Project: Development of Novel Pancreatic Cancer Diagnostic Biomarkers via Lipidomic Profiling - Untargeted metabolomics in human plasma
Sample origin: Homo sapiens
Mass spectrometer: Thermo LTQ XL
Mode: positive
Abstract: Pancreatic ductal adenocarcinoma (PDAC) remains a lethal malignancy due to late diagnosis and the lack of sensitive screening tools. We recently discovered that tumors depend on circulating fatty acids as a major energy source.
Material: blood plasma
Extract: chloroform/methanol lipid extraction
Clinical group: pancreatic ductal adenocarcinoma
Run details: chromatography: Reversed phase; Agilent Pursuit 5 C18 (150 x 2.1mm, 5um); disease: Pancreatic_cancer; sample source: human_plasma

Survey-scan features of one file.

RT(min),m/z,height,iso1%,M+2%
1.67,61.064,1.3e7,-,-
1.67,398.240,8.6e6,21,-
1.67,79.075,4.4e6,-,-
1.68,376.258,4.0e7,23,-
1.76,122.125,3.4e6,-,-
1.83,145.017,1.4e6,-,-
1.98,103.111,2.0e7,-,-
1.98,205.074,1.9e6,-,-
1.98,135.101,1.6e6,-,-
2.07,157.083,8.0e5,-,-
2.21,260.236,3.8e6,-,-
2.33,260.193,7.4e5,-,-
2.62,302.143,1.2e6,-,-
2.76,301.204,1.7e6,-,-
2.77,301.215,2.2e6,-,-
2.80,288.289,5.5e6,-,-
2.83,313.142,1.3e6,-,-
2.86,276.216,1.8e6,-,-
2.86,185.117,1.7e6,-,-
2.87,259.190,2.0e7,-,-
2.87,281.171,6.0e6,-,-
2.92,205.085,5.4e6,-,-
2.92,260.236,3.9e6,-,-
2.92,302.143,1.5e6,-,-
2.92,135.101,1.0e6,-,-
2.96,360.252,1.1e6,-,-
2.97,301.140,8.4e6,-,-
3.05,393.310,2.6e7,25,-
3.07,288.289,4.0e6,-,-
3.11,290.283,4.3e6,-,-
3.11,149.023,4.1e6,-,-
3.15,135.101,9.8e5,-,-
3.26,199.169,2.5e7,12,-
3.26,287.221,2.0e7,15,-
3.26,304.247,1.3e7,17,-
3.26,309.203,9.8e6,-,-
3.26,111.116,5.7e6,-,-
3.31,279.158,2.6e7,18,-
3.31,281.171,1.3e6,-,-
3.33,302.143,1.3e6,-,-
